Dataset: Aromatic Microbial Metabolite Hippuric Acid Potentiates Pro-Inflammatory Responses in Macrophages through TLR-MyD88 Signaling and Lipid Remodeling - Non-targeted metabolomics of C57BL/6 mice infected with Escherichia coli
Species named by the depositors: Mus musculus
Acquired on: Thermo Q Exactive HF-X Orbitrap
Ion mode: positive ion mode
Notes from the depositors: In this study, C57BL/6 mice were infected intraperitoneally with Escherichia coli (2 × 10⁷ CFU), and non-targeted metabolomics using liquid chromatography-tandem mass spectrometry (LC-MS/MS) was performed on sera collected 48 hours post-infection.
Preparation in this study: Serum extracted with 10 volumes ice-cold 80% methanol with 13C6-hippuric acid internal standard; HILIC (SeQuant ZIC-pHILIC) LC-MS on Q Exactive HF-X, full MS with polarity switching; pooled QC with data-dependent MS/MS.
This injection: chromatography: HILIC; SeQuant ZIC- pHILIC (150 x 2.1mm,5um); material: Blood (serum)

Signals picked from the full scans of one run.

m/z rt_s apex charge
429.0894 821 1.4e5 -
172.1336 822 2.9e6 -
195.1232 822 1.3e6 -
223.1698 822 1.2e5 -
217.1075 823 4.7e6 -
92.0579 823 1.9e5 -
194.0033 823 1.8e5 -
125.0380 823 1.7e5 -
197.1178 823 1.3e5 -
59.0607 824 5.4e6 -
176.9913 824 1.5e5 -
199.0970 826 1.2e5 -
166.1078 828 1.3e5 -
141.1277 828 1.1e5 -
98.9845 830 8.5e5 -
105.0700 830 1.4e5 -
143.0707 830 1.3e5 -
136.0219 831 1.4e6 -
176.9673 831 4.8e5 -
226.1807 831 1.2e5 -
149.0202 831 1.1e5 -
198.9537 832 3.5e6 -
212.0990 832 1.7e6 -
204.1599 832 1.1e5 -
86.0603 833 1.3e6 -
105.0701 836 1.4e5 -
377.9480 836 1.3e5 -
86.0603 837 1.2e6 -
447.1176 837 1.2e5 -
169.0864 838 1.9e5 -
91.0545 839 2.2e6 -
195.1232 839 1.2e6 -
212.0901 839 7.0e5 -
183.1020 839 4.5e5 -
129.1277 839 3.3e5 -
197.1541 839 1.7e5 -
185.1223 839 1.7e5 -
217.1075 840 4.8e6 -
74.0602 840 1.1e6 -
164.1367 840 1.1e5 -
152.1285 841 3.6e6 -
80.0497 841 9.0e5 -
185.1315 841 2.1e5 -
194.0034 841 1.9e5 -
95.9969 841 1.2e5 -
223.0642 843 1.4e5 -
124.0415 844 1.9e5 -
125.0381 844 1.8e5 -
58.0654 844 1.4e5 -
184.1244 845 1.9e6 -
121.1015 845 2.0e5 -
193.9930 846 2.3e5 -
167.1040 846 2.1e5 -
214.1264 846 1.4e5 -
60.0560 846 1.1e5 -
212.0907 847 7.3e5 -
184.1307 847 5.1e5 -
176.9681 847 4.7e5 -
185.1238 847 4.1e5 -
138.1057 847 3.1e5 -
198.1857 847 2.1e5 -
187.1319 847 1.5e5 -
177.1278 847 1.3e5 -
232.1912 847 1.2e5 -
217.1075 848 5.3e6 -
124.0971 848 3.3e6 -
129.0549 848 1.4e5 -
396.2156 848 1.1e5 -
180.1023 850 1.2e5 -
375.9060 850 1.1e5 -
107.0858 852 6.2e5 -
185.1335 852 2.0e5 -
156.1023 852 1.9e5 -
191.1283 852 1.1e5 -
173.0813 853 1.5e6 -
114.0892 853 1.6e5 -
212.1135 853 1.6e5 -
144.1104 853 1.3e5 -
125.0382 854 2.0e5 -
195.1232 856 1.3e6 -
176.9801 856 1.1e5 -
219.1960 857 1.2e5 -
172.1336 858 2.7e6 -
337.2602 858 1.8e5 -
550.8694 859 7.5e5 -
168.1387 859 1.7e5 -
105.0701 859 1.4e5 -
165.0843 859 1.2e5 -
377.9480 859 1.2e5 -
149.0202 859 1.1e5 -
212.1011 861 6.0e5 -
446.1206 861 1.6e5 -
80.0496 862 8.9e5 -
212.0895 862 6.8e5 -
138.1128 862 1.4e5 -
124.0972 863 3.1e6 -
118.0795 863 1.6e6 -
212.1649 863 1.4e5 -
143.0399 863 1.1e5 -
164.0851 865 5.6e5 -
199.0156 866 1.2e5 -
139.0182 867 3.3e5 -
176.9773 867 3.1e5 -
538.1635 867 1.6e5 -
105.0700 867 1.4e5 -
118.0794 869 1.7e6 -
151.0969 869 1.3e6 -
195.1232 869 1.1e6 -
125.0381 869 2.0e5 -
194.0032 869 1.8e5 -
205.1592 869 1.3e5 -
135.0444 870 1.1e5 -
176.9671 871 4.0e5 -
193.9932 871 2.0e5 -
127.0757 872 4.7e5 -
253.9650 872 2.7e5 -
157.1704 872 1.8e5 -
147.0808 872 1.7e5 -
82.0654 872 1.1e5 -
195.1232 873 1.2e6 -
61.0400 874 2.0e6 -
124.0972 875 3.2e6 -
176.9904 875 1.3e5 -
287.2220 875 1.3e5 -
186.1129 875 1.3e5 -
164.0913 876 2.9e5 -
212.1134 876 1.2e5 -
217.1075 878 4.5e6 -
194.0032 878 1.7e5 -
195.0657 878 1.5e5 -
60.0641 879 1.6e5 -
207.1748 879 1.2e5 -
190.1442 879 1.1e5 -
105.0702 880 1.9e5 -
217.1075 881 4.5e6 -
160.1336 881 2.1e5 -
167.1435 881 1.1e5 -
125.0382 883 2.0e5 -
140.0111 883 1.4e5 -
143.0707 883 1.3e5 -
131.1070 884 1.4e5 -
74.0602 885 1.2e6 -
95.0494 885 2.3e5 -
123.0556 885 1.4e5 -
128.0709 887 1.5e5 -
190.1442 887 1.2e5 -
144.0812 887 1.1e5 -
124.0972 888 3.1e6 -
212.0698 888 2.0e5 -
227.2011 888 1.4e5 -
102.0553 888 1.3e5 -
262.0347 888 1.2e5 -
152.1002 888 1.2e5 -
251.2009 888 1.1e5 -
212.0902 889 6.3e5 -
104.1073 889 5.6e5 -
162.1129 889 4.0e5 -
149.0965 889 1.2e5 -
125.0381 890 1.7e5 -
212.1058 890 1.5e5 -
214.1023 890 1.5e5 -
114.0894 890 1.4e5 -
187.1334 890 1.2e5 -
147.0557 890 1.2e5 -
371.1019 891 1.3e5 -
239.1395 892 4.4e6 -
86.0603 892 1.3e6 -
212.0907 892 7.3e5 -
212.1015 892 5.9e5 -
129.0662 892 1.3e5 -
449.8821 892 1.3e5 -
251.0006 892 1.2e5 -
141.1277 892 1.2e5 -
217.1076 895 5.1e6 -
80.0497 895 9.2e5 -
123.0807 895 2.0e5 -
176.9762 896 3.9e5 -
194.0031 896 1.8e5 -
82.0140 896 1.2e5 -
97.1015 896 1.2e5 -
172.1336 897 2.7e6 -
176.9675 898 3.8e5 -
236.9385 898 3.1e5 -
212.0714 898 2.0e5 -
159.1577 898 1.5e5 -
275.9132 898 1.4e5 -
198.1130 898 1.3e5 -
219.1960 898 1.2e5 -
90.0552 898 1.2e5 -
287.2221 898 1.1e5 -
164.0673 899 4.9e5 -
212.1135 899 1.2e5 -
118.1229 900 1.2e5 -
212.0762 900 1.2e5 -
375.9060 901 1.2e5 -
97.0287 901 1.1e5 -
283.1757 901 1.1e5 -
212.0900 902 7.6e5 -
415.9317 902 4.0e5 -
105.0699 902 1.6e5 -
176.9680 904 3.5e5 -
127.0757 905 4.4e5 -
259.9669 905 3.8e5 -
291.6405 905 2.1e5 -
162.0765 905 1.1e5 -
124.0972 906 3.2e6 -
199.0156 906 1.4e5 -
552.8581 907 2.1e5 -
177.0550 908 1.5e6 -
194.0036 909 1.8e5 -
59.0607 910 4.2e6 -
89.0712 910 2.4e5 -
199.0970 910 1.4e5 -
267.1723 910 1.3e5 -
95.9970 910 1.3e5 -
244.1184 910 1.2e5 -
217.1075 911 4.6e6 -
592.8256 911 1.3e5 -
79.0214 913 1.4e6 -
390.8915 913 1.1e5 -
176.9772 914 3.2e5 -
551.8709 914 1.7e5 -
296.9717 914 1.7e5 -
105.0701 914 1.5e5 -
121.0651 914 1.3e5 -
131.1070 914 1.2e5 -
198.9537 915 3.6e6 -
124.0972 915 3.2e6 -
125.0382 915 2.2e5 -
212.1010 916 5.9e5 -
212.1130 916 1.4e5 -
300.6459 917 2.7e5 -
102.0665 917 1.1e5 -
123.0406 918 1.5e6 -
74.0602 918 1.2e6 -
278.2483 919 1.1e5 -
193.9934 921 1.9e5 -
251.2010 921 1.3e5 -
200.1650 921 1.2e5 -
274.9158 921 1.1e5 -
127.0756 922 4.4e5 -
214.9276 922 2.7e5 -
259.9758 922 1.2e5 -
305.2520 923 1.2e5 -
217.1075 924 4.6e6 -
239.1395 924 4.2e6 -
374.9053 925 6.0e5 -
139.0757 926 2.0e5 -
431.9094 926 1.8e5 -
246.1341 926 1.1e5 -
124.0972 927 2.9e6 -
125.0382 927 2.4e5 -
212.1050 927 1.9e5 -
239.1395 928 4.3e6 -
212.1016 928 6.2e5 -
123.0806 928 1.8e5 -
165.0551 928 1.4e5 -
127.0757 930 4.5e5 -
176.9781 930 2.0e5 -
176.0923 930 1.3e5 -
171.1133 931 4.9e6 -
193.9934 931 1.7e5 -
172.1336 932 2.7e6 -
393.9204 932 1.4e5 -
234.1858 932 1.3e5 -
142.1230 933 1.4e5 -
199.0970 933 1.2e5 -
193.9940 934 1.5e5 -
105.0702 934 1.5e5 -
235.9669 935 5.7e5 -
251.1282 935 2.7e5 -
376.8938 935 2.7e5 -
232.1913 935 1.2e5 -
217.1076 936 4.6e6 -
158.9611 936 7.6e5 -
392.9156 936 3.1e5 -
123.0407 938 1.5e6 -
212.1213 938 2.1e5 -
255.9451 938 2.0e5 -
176.9680 939 3.7e5 -
125.0381 939 2.1e5 -
193.9934 939 1.9e5 -
114.0893 939 1.3e5 -
180.0871 939 1.2e5 -
124.0972 940 3.2e6 -
61.0400 940 1.8e6 -
212.1029 940 4.9e5 -
141.0513 940 2.4e5 -
398.8759 940 1.2e5 -
251.0006 940 1.1e5 -
550.8821 941 8.6e5 -
572.8514 941 2.2e5 -
416.8739 941 2.1e5 -
195.1021 941 1.9e5 -
146.1180 941 1.6e5 -
212.0777 941 1.5e5 -
143.0400 941 1.4e5 -
119.0399 941 1.4e5 -
100.0246 941 1.3e5 -
611.1855 941 1.1e5 -
59.0607 942 2.6e6 -
374.9177 942 2.5e6 -
396.8875 942 3.6e5 -
302.9762 942 3.1e5 -
572.8641 943 7.0e5 -
276.9311 943 2.6e5 -
438.8561 943 2.2e5 -
594.8333 943 1.6e5 -
748.8294 943 1.5e5 -
124.0972 944 3.2e6 -
396.8998 944 2.1e6 -
64.0161 944 1.5e6 -
594.8461 944 4.8e5 -
301.9421 944 1.9e5 -
298.9132 944 1.7e5 -
144.1387 944 1.1e5 -
418.8817 945 1.5e6 -
616.8281 945 4.0e5 -
193.9943 945 1.1e5 -
128.9539 947 5.1e6 -
440.8637 947 1.2e6 -
638.8103 947 3.4e5 -
660.7921 947 2.8e5 -
682.7745 947 2.2e5 -
322.8900 947 2.1e5 -
250.0514 947 1.4e5 -
502.8254 947 1.1e5 -
462.8456 948 9.0e5 -
104.1073 948 3.6e5 -
484.8276 948 3.6e5 -
126.0278 948 3.3e5 -
546.8281 948 2.8e5 -
506.8096 948 2.0e5 -
344.8722 948 1.5e5 -
568.8100 948 1.2e5 -
126.0531 948 1.1e5 -
144.1023 948 1.1e5 -
105.0426 949 1.1e6 -
185.1277 949 2.1e5 -
590.7921 949 1.8e5 -
622.8112 950 1.8e5 -
261.1214 951 4.0e5 -
472.8290 951 1.4e5 -
242.9176 952 4.5e6 -
144.0635 952 1.7e5 -
142.9485 952 1.1e5 -
122.0066 953 2.9e5 -
239.9803 953 1.3e5 -
234.0776 954 4.9e6 -
106.9719 954 4.6e6 -
59.0607 954 2.2e6 -
283.9440 954 1.8e5 -
174.1606 954 1.4e5 -
146.1655 954 1.2e5 -
261.9621 956 5.3e5 -
120.9726 956 3.4e5 -
123.0556 956 1.4e5 -
296.0518 956 1.4e5 -
128.9496 957 8.7e5 -
128.9415 958 1.0e6 -
186.9445 958 5.4e5 -
216.0670 958 4.8e5 -
256.0594 958 3.8e5 -
304.8920 958 2.6e5 -
200.9579 958 1.7e5 -
197.1178 958 1.3e5 -
348.8818 959 7.5e5 -
128.5289 959 3.7e5 -
235.0808 959 3.6e5 -
236.0733 959 2.3e5 -
171.1019 959 1.6e5 -
163.0394 959 1.6e5 -
185.1176 960 1.9e5 -
166.9753 961 4.0e5 -
286.8813 962 3.2e6 -
239.0894 962 1.1e6 -
168.9506 962 1.0e6 -
234.9252 962 8.6e5 -
274.9195 962 7.0e5 -
634.8212 962 4.9e5 -
129.3806 962 4.6e5 -
554.8156 962 3.8e5 -
261.1314 962 3.2e5 -
151.0345 962 1.4e5 -
326.8739 963 1.9e6 -
698.7943 963 1.1e6 -
685.8307 963 7.4e5 -
537.8750 963 7.1e5 -
420.8675 963 6.8e5 -
381.9044 963 5.5e5 -
707.8133 963 5.2e5 -
141.0913 963 4.7e5 -
179.0658 963 4.4e5 -
603.8207 963 4.3e5 -
326.8998 963 4.1e5 -
578.8473 963 4.0e5 -
425.8683 963 3.9e5 -
454.8463 963 3.4e5 -
747.8313 963 3.3e5 -
509.8506 963 3.2e5 -
